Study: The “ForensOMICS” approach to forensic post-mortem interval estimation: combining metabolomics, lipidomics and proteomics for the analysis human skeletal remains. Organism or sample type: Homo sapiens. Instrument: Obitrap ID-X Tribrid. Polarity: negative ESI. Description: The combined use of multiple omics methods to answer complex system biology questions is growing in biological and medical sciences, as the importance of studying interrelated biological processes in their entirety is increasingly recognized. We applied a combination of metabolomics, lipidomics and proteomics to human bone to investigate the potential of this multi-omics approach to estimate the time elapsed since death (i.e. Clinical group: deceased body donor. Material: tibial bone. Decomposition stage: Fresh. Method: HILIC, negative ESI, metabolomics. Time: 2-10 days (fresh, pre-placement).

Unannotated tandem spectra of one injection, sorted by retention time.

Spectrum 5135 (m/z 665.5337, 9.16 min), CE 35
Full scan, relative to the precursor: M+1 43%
data = [
    (91.0294, 85),
    (117.8742, 88),
    (122.8858, 100),
    (175.9296, 98),
    (230.8206, 79),
    (331.9367, 82),
    (357.3601, 77),
    (435.9351, 95),
    (642.1471, 94)
]

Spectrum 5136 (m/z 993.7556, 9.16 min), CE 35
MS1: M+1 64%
data = [
    (112.9848, 11),
    (113.1355, 3),
    (155.1066, 9),
    (171.1440, 4),
    (209.1168, 8),
    (281.2468, 100),
    (282.2493, 8),
    (326.1298, 5),
    (383.3947, 5),
    (462.1808, 5)
]

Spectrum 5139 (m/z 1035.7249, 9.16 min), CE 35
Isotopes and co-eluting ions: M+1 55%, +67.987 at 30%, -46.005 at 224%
data = [
    (112.9848, 100),
    (124.9329, 35),
    (190.1045, 60),
    (228.2474, 51),
    (232.1815, 58),
    (530.0901, 56),
    (694.8240, 61),
    (891.1293, 60)
]

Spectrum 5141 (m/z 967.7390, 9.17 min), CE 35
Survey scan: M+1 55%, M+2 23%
data = [
    (103.9650, 4),
    (117.1364, 6),
    (127.9128, 5),
    (155.1067, 19),
    (158.0854, 7),
    (209.1163, 8),
    (255.2314, 81),
    (256.2350, 8),
    (281.2467, 100),
    (309.2055, 11),
    (327.2144, 7),
    (344.1234, 7),
    (439.9989, 6),
    (614.6184, 6),
    (634.0472, 7),
    (935.4045, 6)
]

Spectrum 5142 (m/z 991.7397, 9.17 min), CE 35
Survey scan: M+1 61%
data = [
    (109.0254, 4),
    (111.9161, 4),
    (112.9849, 10),
    (144.0556, 4),
    (171.1030, 5),
    (204.8647, 5),
    (281.2467, 100),
    (514.5440, 6),
    (615.9068, 6),
    (616.7183, 5),
    (643.6382, 6),
    (646.5189, 7),
    (652.4855, 6),
    (801.6138, 6),
    (886.6152, 7),
    (927.7271, 8)
]

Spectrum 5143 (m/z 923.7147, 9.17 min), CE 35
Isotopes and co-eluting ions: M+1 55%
data = [
    (99.0351, 26),
    (112.9847, 100),
    (147.1790, 34),
    (228.1401, 40),
    (255.2315, 68),
    (256.8118, 41),
    (258.2774, 40),
    (391.9546, 46),
    (454.3337, 52),
    (562.6916, 43),
    (602.6705, 48),
    (745.6140, 68),
    (877.6936, 54)
]

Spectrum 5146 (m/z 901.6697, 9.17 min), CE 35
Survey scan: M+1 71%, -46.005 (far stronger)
data = [
    (101.1154, 66),
    (106.0251, 60),
    (114.0474, 61),
    (140.9647, 76),
    (189.0976, 82),
    (191.9459, 92),
    (196.8786, 80),
    (202.0795, 92),
    (211.0201, 88),
    (233.8765, 95),
    (256.8055, 100),
    (630.5397, 91)
]

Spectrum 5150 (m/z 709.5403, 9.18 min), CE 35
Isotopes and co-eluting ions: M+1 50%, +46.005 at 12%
data = [
    (169.1876, 44),
    (281.2487, 100),
    (429.3897, 46),
    (525.7608, 48)
]

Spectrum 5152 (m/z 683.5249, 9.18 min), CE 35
data = [
    (487.3085, 2),
    (505.3178, 100),
    (637.4142, 47)
]

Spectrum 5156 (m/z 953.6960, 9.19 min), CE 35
data = [
    (102.1216, 38),
    (109.1108, 52),
    (152.9405, 52),
    (159.1711, 67),
    (202.9749, 72),
    (274.8683, 73),
    (281.2467, 82),
    (291.2045, 73),
    (443.3846, 88),
    (495.5525, 76),
    (592.4276, 100),
    (661.2767, 94)
]

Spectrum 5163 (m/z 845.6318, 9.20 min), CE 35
data = [
    (168.0419, 12),
    (281.2476, 2),
    (675.2204, 3),
    (785.6498, 100),
    (845.6443, 6)
]

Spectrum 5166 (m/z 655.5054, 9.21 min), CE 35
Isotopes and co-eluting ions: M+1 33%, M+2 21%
data = [
    (212.2108, 80),
    (217.1049, 79),
    (490.7297, 100),
    (501.9718, 100)
]

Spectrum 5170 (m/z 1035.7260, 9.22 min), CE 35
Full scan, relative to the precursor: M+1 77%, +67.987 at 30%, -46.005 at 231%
data = [
    (112.9848, 65),
    (121.9385, 13),
    (128.1320, 13),
    (169.9455, 20),
    (320.9851, 21),
    (361.9559, 23),
    (777.7816, 27),
    (877.5886, 21),
    (990.7407, 100)
]

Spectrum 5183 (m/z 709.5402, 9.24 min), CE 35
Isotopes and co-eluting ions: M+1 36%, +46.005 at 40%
data = [
    (97.0653, 46),
    (112.9853, 100),
    (120.8791, 53),
    (155.0357, 60),
    (203.9292, 52),
    (291.9535, 54),
    (316.8890, 60),
    (394.7862, 51),
    (576.3572, 56),
    (654.1344, 54)
]

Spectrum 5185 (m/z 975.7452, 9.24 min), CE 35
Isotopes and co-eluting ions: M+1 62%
data = [
    (116.0245, 9),
    (137.0970, 12),
    (216.2675, 14),
    (263.0095, 14),
    (264.2870, 14),
    (281.2466, 100),
    (286.9536, 13),
    (344.8409, 14),
    (352.9168, 18),
    (364.9258, 16),
    (388.1854, 15),
    (401.3039, 16),
    (401.9716, 15),
    (491.0193, 16),
    (538.9619, 15),
    (746.1412, 15),
    (797.5543, 17),
    (911.7327, 20)
]

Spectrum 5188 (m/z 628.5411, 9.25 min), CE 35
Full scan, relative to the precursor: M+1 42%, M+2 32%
data = [
    (80.0718, 76),
    (113.1270, 82),
    (235.0463, 68),
    (244.7269, 79),
    (303.1718, 80),
    (393.1949, 89),
    (481.0309, 92),
    (600.7952, 81),
    (601.2117, 100)
]

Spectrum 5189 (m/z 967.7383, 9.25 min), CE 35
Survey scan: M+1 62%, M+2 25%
data = [
    (129.1273, 10),
    (155.1071, 21),
    (255.2313, 100),
    (281.2467, 84),
    (704.8505, 12),
    (716.9534, 14)
]

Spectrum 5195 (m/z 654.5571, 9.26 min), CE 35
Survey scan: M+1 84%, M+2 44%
data = [
    (114.8999, 49),
    (155.8018, 62),
    (492.3506, 71),
    (555.2077, 61),
    (654.5568, 100)
]

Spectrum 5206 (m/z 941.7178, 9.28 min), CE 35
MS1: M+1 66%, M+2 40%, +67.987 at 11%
data = [
    (113.9968, 47),
    (202.0381, 71),
    (306.9384, 74),
    (416.8625, 72),
    (423.1120, 76),
    (503.2082, 100),
    (598.0660, 73),
    (712.6923, 80),
    (727.9718, 74),
    (822.7643, 77)
]

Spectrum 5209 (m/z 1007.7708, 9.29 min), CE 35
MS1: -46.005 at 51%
data = [
    (103.0610, 14),
    (121.0298, 15),
    (134.0062, 16),
    (258.1382, 21),
    (281.2466, 100),
    (319.2615, 24),
    (331.1781, 24),
    (489.5185, 25),
    (943.7847, 29)
]

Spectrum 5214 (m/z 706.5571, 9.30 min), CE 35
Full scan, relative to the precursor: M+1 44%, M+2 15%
data = [
    (112.9856, 100),
    (196.8365, 8),
    (239.9246, 7),
    (268.7932, 7),
    (269.7207, 6),
    (295.1615, 7),
    (371.6613, 8),
    (379.7472, 8),
    (433.9407, 8),
    (575.7637, 8),
    (612.5717, 11)
]

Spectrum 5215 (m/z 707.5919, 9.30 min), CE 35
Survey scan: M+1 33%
data = [
    (112.9856, 100),
    (125.9346, 19),
    (154.0025, 21),
    (163.9007, 19),
    (173.0704, 22),
    (271.0170, 22),
    (451.9651, 20),
    (533.8114, 19),
    (648.4055, 23)
]

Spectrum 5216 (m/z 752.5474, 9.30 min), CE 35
data = [
    (100.9328, 75),
    (112.9848, 19),
    (115.9199, 37),
    (133.8566, 11),
    (149.1303, 11),
    (158.9744, 100),
    (170.9250, 14),
    (275.1671, 15),
    (409.4561, 14),
    (502.2888, 16),
    (505.6809, 15),
    (547.4780, 15),
    (671.2138, 14),
    (706.4927, 29)
]

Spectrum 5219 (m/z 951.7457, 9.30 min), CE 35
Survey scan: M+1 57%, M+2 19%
data = [
    (124.9465, 19),
    (161.2077, 21),
    (255.2312, 97),
    (263.1235, 23),
    (271.1232, 27),
    (272.0600, 25),
    (281.2469, 100),
    (293.7888, 25),
    (335.9193, 25),
    (343.3051, 27),
    (444.5312, 26),
    (501.9324, 27),
    (514.6116, 25),
    (519.6639, 29),
    (653.8899, 25),
    (751.4237, 31),
    (812.9019, 30)
]

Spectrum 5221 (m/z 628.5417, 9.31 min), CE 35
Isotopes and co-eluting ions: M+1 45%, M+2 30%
data = [
    (148.0731, 45),
    (305.1030, 54),
    (352.4309, 50),
    (435.8564, 51),
    (478.3019, 45),
    (526.4339, 51),
    (628.5416, 100)
]

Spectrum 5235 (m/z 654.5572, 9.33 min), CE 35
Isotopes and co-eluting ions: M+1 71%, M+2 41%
data = [
    (163.9865, 50),
    (234.1336, 71),
    (247.7766, 47),
    (301.2298, 54),
    (370.3592, 49),
    (437.2859, 49),
    (536.7926, 50),
    (558.1124, 51),
    (654.5571, 100)
]

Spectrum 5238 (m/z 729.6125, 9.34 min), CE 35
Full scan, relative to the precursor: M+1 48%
data = [
    (84.0090, 87),
    (89.9858, 54),
    (91.9739, 55),
    (119.0004, 61),
    (119.1390, 58),
    (125.9512, 44),
    (137.8427, 55),
    (142.9875, 56),
    (194.1663, 58),
    (206.1413, 59),
    (305.8351, 52),
    (356.3715, 52),
    (502.1754, 60),
    (644.5978, 100)
]

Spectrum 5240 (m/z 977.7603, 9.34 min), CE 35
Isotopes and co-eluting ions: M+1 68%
data = [
    (115.1480, 11),
    (129.0310, 12),
    (150.0548, 13),
    (164.9760, 15),
    (174.9547, 17),
    (196.0325, 16),
    (223.7582, 17),
    (252.0305, 19),
    (281.2469, 100),
    (282.2507, 19),
    (353.4310, 15),
    (370.3562, 18),
    (851.7234, 20)
]

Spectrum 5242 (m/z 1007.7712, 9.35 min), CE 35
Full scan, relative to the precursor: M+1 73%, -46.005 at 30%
data = [
    (102.9561, 12),
    (103.0202, 10),
    (104.1247, 10),
    (107.9650, 10),
    (125.0769, 13),
    (125.0968, 14),
    (129.9909, 13),
    (136.9617, 14),
    (194.9937, 16),
    (199.0786, 14),
    (267.7244, 16),
    (281.2469, 100),
    (445.9985, 19),
    (590.9565, 20),
    (634.4905, 21),
    (690.3129, 19),
    (943.7875, 24)
]

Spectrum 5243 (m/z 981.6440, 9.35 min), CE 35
data = [
    (99.0400, 12),
    (99.8707, 14),
    (112.9848, 85),
    (112.9887, 15),
    (127.8957, 18),
    (136.1111, 17),
    (147.0458, 18),
    (148.0678, 19),
    (177.9000, 19),
    (255.1033, 22),
    (255.2305, 41),
    (281.2459, 51),
    (327.0160, 24),
    (669.2164, 29),
    (785.6486, 100),
    (935.6663, 39)
]

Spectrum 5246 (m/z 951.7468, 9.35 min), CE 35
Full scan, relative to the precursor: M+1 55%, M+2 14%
data = [
    (101.8750, 15),
    (110.8757, 15),
    (176.2016, 21),
    (186.0671, 22),
    (192.1497, 25),
    (230.9168, 24),
    (246.9916, 29),
    (255.2313, 100),
    (281.2466, 78),
    (374.7065, 26),
    (427.2646, 24),
    (646.3444, 25),
    (665.9889, 25),
    (736.4941, 27)
]

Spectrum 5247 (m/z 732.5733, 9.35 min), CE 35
data = [
    (112.9847, 55),
    (122.0365, 11),
    (152.9904, 12),
    (152.9974, 11),
    (157.8373, 13),
    (173.9972, 16),
    (196.8847, 14),
    (199.0154, 13),
    (226.8756, 15),
    (307.7698, 16),
    (416.3791, 16),
    (463.2878, 22),
    (586.1557, 16),
    (597.3811, 37),
    (601.2676, 17),
    (627.5171, 100),
    (687.4333, 75),
    (687.5765, 88)
]

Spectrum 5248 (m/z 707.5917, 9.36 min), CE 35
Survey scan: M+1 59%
data = [
    (81.0707, 49),
    (112.9855, 100),
    (151.9850, 52),
    (295.2517, 55),
    (383.1607, 65),
    (541.2540, 57)
]

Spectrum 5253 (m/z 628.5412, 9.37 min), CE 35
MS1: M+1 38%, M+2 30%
data = [
    (80.3419, 8),
    (105.2676, 13),
    (122.7848, 9),
    (169.8678, 8),
    (172.9171, 10),
    (173.4080, 100),
    (189.6937, 8),
    (419.3013, 8)
]

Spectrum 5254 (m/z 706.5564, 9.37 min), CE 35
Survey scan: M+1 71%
data = [
    (112.9853, 100),
    (131.9315, 65),
    (147.1812, 65),
    (407.2456, 65)
]

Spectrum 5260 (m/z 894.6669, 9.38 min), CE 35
data = [
    (94.9598, 49),
    (103.0717, 56),
    (146.1929, 66),
    (208.2235, 96),
    (335.3660, 91),
    (375.3618, 96),
    (604.7908, 100),
    (827.1620, 99)
]

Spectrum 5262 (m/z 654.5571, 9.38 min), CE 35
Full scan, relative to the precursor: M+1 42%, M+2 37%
data = [
    (78.9054, 34),
    (87.9469, 33),
    (199.0738, 39),
    (203.7957, 34),
    (284.2143, 33),
    (349.2531, 41),
    (470.7611, 33),
    (520.4669, 30),
    (609.1718, 36),
    (654.5565, 100)
]

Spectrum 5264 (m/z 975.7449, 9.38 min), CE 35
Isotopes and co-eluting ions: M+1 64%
data = [
    (100.1100, 8),
    (146.9601, 50),
    (164.7929, 12),
    (166.8797, 13),
    (174.9547, 88),
    (228.8911, 14),
    (255.2330, 21),
    (281.2464, 100),
    (347.7845, 16),
    (400.0693, 14),
    (607.2960, 17),
    (660.5504, 15),
    (797.5613, 21),
    (911.7229, 29),
    (942.7914, 18)
]

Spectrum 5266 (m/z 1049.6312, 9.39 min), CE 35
data = [
    (102.9311, 46),
    (108.0083, 44),
    (112.9845, 100),
    (117.1206, 56),
    (126.0485, 51),
    (204.9489, 79),
    (209.2292, 81),
    (452.2627, 90),
    (487.9705, 73),
    (552.3873, 77),
    (712.0946, 84),
    (779.6729, 84),
    (819.2619, 80)
]

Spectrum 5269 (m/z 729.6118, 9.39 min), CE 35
data = [
    (130.0153, 91),
    (231.1037, 91),
    (476.0901, 86),
    (644.5994, 100)
]

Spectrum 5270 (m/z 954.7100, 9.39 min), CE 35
data = [
    (105.9676, 3),
    (123.8685, 3),
    (140.1390, 3),
    (172.1380, 4),
    (307.2867, 5),
    (776.5474, 26),
    (845.1558, 5),
    (908.6423, 100),
    (908.7349, 7)
]

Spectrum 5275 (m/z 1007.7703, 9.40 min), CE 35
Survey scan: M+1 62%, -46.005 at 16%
data = [
    (112.9851, 24),
    (147.9355, 16),
    (211.2128, 17),
    (255.2315, 30),
    (281.2468, 100),
    (283.2655, 19),
    (413.0162, 22),
    (437.8651, 24),
    (669.7036, 24),
    (738.3234, 22)
]

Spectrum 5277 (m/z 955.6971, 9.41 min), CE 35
data = [
    (228.2227, 7),
    (238.8706, 6),
    (255.2313, 11),
    (345.9753, 9),
    (382.7101, 7),
    (639.7272, 8),
    (687.4844, 13),
    (710.9335, 7),
    (760.8436, 7),
    (777.5404, 45),
    (819.5812, 29),
    (828.0528, 8),
    (909.6445, 100),
    (918.2312, 9)
]

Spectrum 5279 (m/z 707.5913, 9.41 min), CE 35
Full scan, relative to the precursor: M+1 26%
data = [
    (359.1989, 82),
    (361.2460, 78),
    (420.7846, 77),
    (423.4019, 78),
    (528.9974, 87),
    (625.9030, 100),
    (652.8339, 85),
    (661.0199, 76)
]

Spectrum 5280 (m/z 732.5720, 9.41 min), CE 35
data = [
    (102.0124, 6),
    (112.8701, 6),
    (112.9847, 10),
    (119.9921, 7),
    (125.1540, 9),
    (142.9865, 8),
    (156.0251, 9),
    (177.0443, 10),
    (201.0764, 9),
    (215.8057, 9),
    (318.7048, 10),
    (555.3317, 13),
    (627.5170, 77),
    (669.5627, 13),
    (687.4323, 43),
    (687.5746, 100)
]

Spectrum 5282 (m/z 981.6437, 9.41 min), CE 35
data = [
    (112.9848, 67),
    (116.0089, 33),
    (125.9051, 37),
    (132.1278, 35),
    (165.8865, 39),
    (208.7731, 44),
    (212.7838, 51),
    (231.1661, 56),
    (255.2321, 79),
    (281.2469, 100),
    (365.8770, 52),
    (388.9562, 52),
    (450.3392, 50),
    (517.4889, 50),
    (704.0226, 53),
    (753.7142, 56),
    (935.6704, 84)
]

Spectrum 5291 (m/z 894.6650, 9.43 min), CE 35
data = [
    (109.9365, 55),
    (162.1708, 82),
    (164.9875, 69),
    (174.8926, 95),
    (240.7576, 89),
    (290.0552, 84),
    (313.1104, 100),
    (324.8078, 89),
    (344.8554, 88),
    (427.2829, 90)
]

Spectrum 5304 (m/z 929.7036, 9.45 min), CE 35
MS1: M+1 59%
data = [
    (96.9596, 52),
    (132.1512, 80),
    (310.0303, 90),
    (326.3803, 100),
    (377.4673, 98),
    (604.1047, 97),
    (757.6513, 95)
]

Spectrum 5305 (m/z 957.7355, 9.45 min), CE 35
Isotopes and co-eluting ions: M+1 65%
data = [
    (118.0980, 22),
    (122.8950, 19),
    (128.0810, 19),
    (135.9867, 21),
    (281.2471, 34),
    (440.2202, 36),
    (607.6863, 36),
    (779.5419, 40),
    (911.6495, 100)
]

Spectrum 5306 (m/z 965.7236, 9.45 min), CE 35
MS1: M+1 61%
data = [
    (100.8547, 7),
    (105.9711, 6),
    (179.1066, 10),
    (255.2313, 97),
    (281.2469, 100),
    (294.7107, 10),
    (325.9464, 10),
    (386.1526, 10),
    (522.6603, 10),
    (801.6172, 26)
]

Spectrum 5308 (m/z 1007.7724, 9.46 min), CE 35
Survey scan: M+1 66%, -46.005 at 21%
data = [
    (213.1236, 35),
    (262.2574, 31),
    (281.2465, 100),
    (284.9204, 33),
    (419.3651, 32)
]

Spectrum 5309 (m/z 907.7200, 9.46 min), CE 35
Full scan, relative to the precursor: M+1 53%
data = [
    (93.0194, 29),
    (99.0140, 39),
    (104.0131, 34),
    (104.1346, 32),
    (121.9290, 45),
    (188.9868, 59),
    (191.0788, 59),
    (198.2476, 60),
    (356.9137, 59),
    (448.9529, 60),
    (476.1962, 73),
    (512.7239, 61),
    (768.4926, 62),
    (844.4664, 77),
    (861.6206, 100)
]

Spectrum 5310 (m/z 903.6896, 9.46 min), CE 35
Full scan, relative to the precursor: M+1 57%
data = [
    (140.0501, 72),
    (199.8347, 75),
    (232.8431, 93),
    (296.8565, 81),
    (309.7863, 89),
    (322.4010, 100),
    (473.3450, 100),
    (533.9437, 95),
    (567.3208, 99),
    (757.3050, 97)
]

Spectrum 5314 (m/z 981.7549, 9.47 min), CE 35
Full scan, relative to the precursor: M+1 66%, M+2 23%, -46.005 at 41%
data = [
    (112.0143, 34),
    (184.7884, 31),
    (255.2317, 63),
    (281.2466, 49),
    (326.0414, 37),
    (328.3865, 35),
    (330.0873, 40),
    (384.3919, 35),
    (420.4448, 40),
    (424.4049, 40),
    (585.4862, 55),
    (611.6601, 40),
    (874.5226, 38),
    (906.8522, 51),
    (935.6749, 100)
]

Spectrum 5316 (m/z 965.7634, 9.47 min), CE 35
data = [
    (119.8569, 7),
    (153.0909, 8),
    (171.1015, 10),
    (179.1063, 15),
    (205.9219, 10),
    (252.0617, 9),
    (255.2314, 89),
    (281.2467, 100),
    (307.1895, 12),
    (332.2762, 9),
    (364.8344, 9),
    (801.6221, 21),
    (819.4053, 12),
    (901.7086, 17),
    (904.2234, 13)
]

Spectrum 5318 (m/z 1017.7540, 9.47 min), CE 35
data = [
    (112.9849, 6),
    (179.0552, 5),
    (184.9933, 5),
    (213.8547, 4),
    (233.8746, 5),
    (250.3038, 5),
    (266.0237, 5),
    (275.7638, 4),
    (276.7916, 5),
    (281.2466, 6),
    (367.3570, 6),
    (520.7418, 5),
    (577.9008, 5),
    (638.2855, 5),
    (648.6282, 6),
    (762.9091, 5),
    (810.6844, 8),
    (972.7303, 100)
]

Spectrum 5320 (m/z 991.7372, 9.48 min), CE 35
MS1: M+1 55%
data = [
    (117.9273, 5),
    (127.0752, 6),
    (137.0959, 8),
    (145.0326, 8),
    (207.1766, 8),
    (278.1673, 7),
    (281.2469, 100),
    (289.7550, 9),
    (291.9751, 8),
    (293.1573, 8),
    (301.1123, 8),
    (405.1263, 8),
    (430.9030, 8),
    (737.2466, 8),
    (743.9451, 9),
    (932.1996, 9),
    (945.1168, 11)
]

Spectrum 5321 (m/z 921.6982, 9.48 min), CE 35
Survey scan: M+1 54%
data = [
    (156.0822, 7),
    (173.8817, 7),
    (207.1301, 6),
    (232.0360, 7),
    (246.2675, 8),
    (255.2323, 10),
    (315.9366, 7),
    (353.1382, 7),
    (386.1701, 7),
    (506.2058, 8),
    (561.9848, 8),
    (602.6081, 8),
    (742.6064, 30),
    (743.6063, 100),
    (777.5516, 10),
    (795.5591, 12),
    (848.2745, 7),
    (875.7009, 34)
]

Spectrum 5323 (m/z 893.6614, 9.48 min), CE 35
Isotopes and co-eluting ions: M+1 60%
data = [
    (92.8914, 38),
    (99.8818, 34),
    (126.9025, 62),
    (126.9383, 55),
    (142.9790, 66),
    (150.8716, 58),
    (249.0824, 78),
    (264.0922, 91),
    (302.8688, 87),
    (309.0641, 82),
    (378.1638, 80),
    (407.2979, 71),
    (446.9153, 85),
    (615.8595, 97),
    (817.4348, 100)
]

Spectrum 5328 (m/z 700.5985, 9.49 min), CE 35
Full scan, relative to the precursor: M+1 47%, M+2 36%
data = [
    (103.1436, 46),
    (113.1393, 47),
    (215.0419, 42),
    (265.7164, 43),
    (522.3465, 96),
    (636.5082, 52),
    (654.4384, 85),
    (700.6032, 100)
]

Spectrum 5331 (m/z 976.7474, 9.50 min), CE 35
data = [
    (119.8834, 35),
    (162.1983, 38),
    (281.2472, 100),
    (282.2500, 80),
    (308.6851, 52),
    (353.1140, 44),
    (480.7268, 56),
    (514.7862, 54),
    (525.0257, 58),
    (681.8719, 51),
    (708.4763, 50),
    (950.9700, 50)
]

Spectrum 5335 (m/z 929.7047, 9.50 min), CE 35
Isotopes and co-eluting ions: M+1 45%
data = [
    (139.8838, 56),
    (153.0504, 56),
    (185.7784, 55),
    (199.9877, 70),
    (211.0625, 72),
    (227.0430, 66),
    (510.8256, 100)
]

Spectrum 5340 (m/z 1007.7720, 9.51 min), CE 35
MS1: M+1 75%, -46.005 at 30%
data = [
    (135.0820, 57),
    (164.1136, 65),
    (179.9791, 100),
    (214.0585, 90),
    (235.1583, 72),
    (255.9868, 80),
    (258.0509, 69),
    (269.1746, 86),
    (389.0136, 86),
    (417.2489, 84),
    (439.8716, 94),
    (478.6671, 85),
    (508.3203, 85),
    (529.3350, 85),
    (803.0645, 84)
]

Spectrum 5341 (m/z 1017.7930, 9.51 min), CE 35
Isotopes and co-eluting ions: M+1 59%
data = [
    (100.0938, 17),
    (133.8443, 28),
    (143.9322, 24),
    (145.0238, 25),
    (158.1134, 23),
    (165.1617, 29),
    (189.2415, 29),
    (197.0106, 35),
    (281.2471, 100),
    (281.7211, 38),
    (282.2517, 30),
    (330.8779, 32),
    (499.0409, 35),
    (573.4599, 40),
    (650.7813, 42),
    (704.3818, 35),
    (776.9337, 33),
    (1003.8797, 40)
]

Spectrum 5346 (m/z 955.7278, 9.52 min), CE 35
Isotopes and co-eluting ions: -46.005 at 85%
data = [
    (106.8551, 3),
    (119.0063, 4),
    (155.0115, 4),
    (230.7941, 6),
    (281.2456, 7),
    (340.3703, 5),
    (417.3349, 5),
    (445.9786, 5),
    (537.8078, 5),
    (548.3154, 7),
    (597.2524, 5),
    (620.9251, 5),
    (761.5162, 7),
    (777.5399, 39),
    (787.7690, 6),
    (819.5815, 25),
    (836.8729, 7),
    (909.6453, 100)
]

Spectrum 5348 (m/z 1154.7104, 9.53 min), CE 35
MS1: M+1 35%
data = [
    (112.9848, 65),
    (142.0348, 71),
    (153.2021, 68),
    (222.9552, 90),
    (272.8700, 100),
    (314.2333, 92),
    (540.5778, 85),
    (714.7564, 98),
    (890.1560, 93),
    (1044.8235, 98)
]

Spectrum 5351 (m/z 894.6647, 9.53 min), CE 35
data = [
    (211.8145, 96),
    (220.2094, 89),
    (235.0598, 85),
    (248.7166, 96),
    (615.6498, 100)
]

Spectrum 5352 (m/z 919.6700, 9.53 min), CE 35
data = [
    (100.9327, 4),
    (158.9742, 5),
    (275.8590, 2),
    (447.4243, 2),
    (484.3687, 2),
    (561.6674, 2),
    (609.5059, 4),
    (741.6035, 100),
    (741.6807, 3),
    (873.6981, 28)
]

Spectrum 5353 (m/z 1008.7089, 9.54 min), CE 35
data = [
    (145.1278, 27),
    (161.1378, 28),
    (244.2894, 28),
    (274.3003, 37),
    (308.0533, 38),
    (324.0175, 39),
    (408.0373, 35),
    (891.8019, 40),
    (972.7281, 62),
    (1008.7062, 100)
]

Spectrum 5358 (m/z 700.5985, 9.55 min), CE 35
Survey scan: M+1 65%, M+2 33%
data = [
    (174.8914, 35),
    (197.9416, 36),
    (202.7963, 34),
    (238.7955, 39),
    (238.8092, 37),
    (251.0163, 40),
    (266.1843, 39),
    (306.1330, 38),
    (352.1774, 47),
    (363.0710, 47),
    (522.3431, 84),
    (604.9713, 43),
    (638.8602, 40),
    (678.3854, 40),
    (700.6061, 100)
]

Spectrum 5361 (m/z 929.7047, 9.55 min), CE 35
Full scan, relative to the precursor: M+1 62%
data = [
    (153.8904, 57),
    (293.7820, 86),
    (314.2702, 75),
    (332.3840, 75),
    (381.8794, 93),
    (384.2529, 83),
    (432.6672, 75),
    (491.7028, 80),
    (702.3535, 100)
]

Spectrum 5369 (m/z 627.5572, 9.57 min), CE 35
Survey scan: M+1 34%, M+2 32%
data = [
    (179.0575, 80),
    (202.8306, 82),
    (246.2332, 90),
    (528.4091, 94),
    (614.8736, 100)
]

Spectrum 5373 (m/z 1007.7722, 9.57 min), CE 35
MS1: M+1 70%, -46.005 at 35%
data = [
    (221.1277, 53),
    (281.2468, 100),
    (303.3249, 53),
    (461.3489, 50),
    (500.8301, 51),
    (690.5257, 57),
    (769.7655, 51),
    (833.8505, 58),
    (943.7826, 78),
    (988.8651, 57)
]

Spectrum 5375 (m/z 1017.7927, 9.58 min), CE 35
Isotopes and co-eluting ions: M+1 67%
data = [
    (108.1428, 23),
    (120.8315, 27),
    (150.1029, 31),
    (255.2325, 43),
    (281.2474, 100),
    (352.8756, 42),
    (391.6999, 43),
    (492.1598, 46),
    (511.5690, 45),
    (581.2111, 39)
]
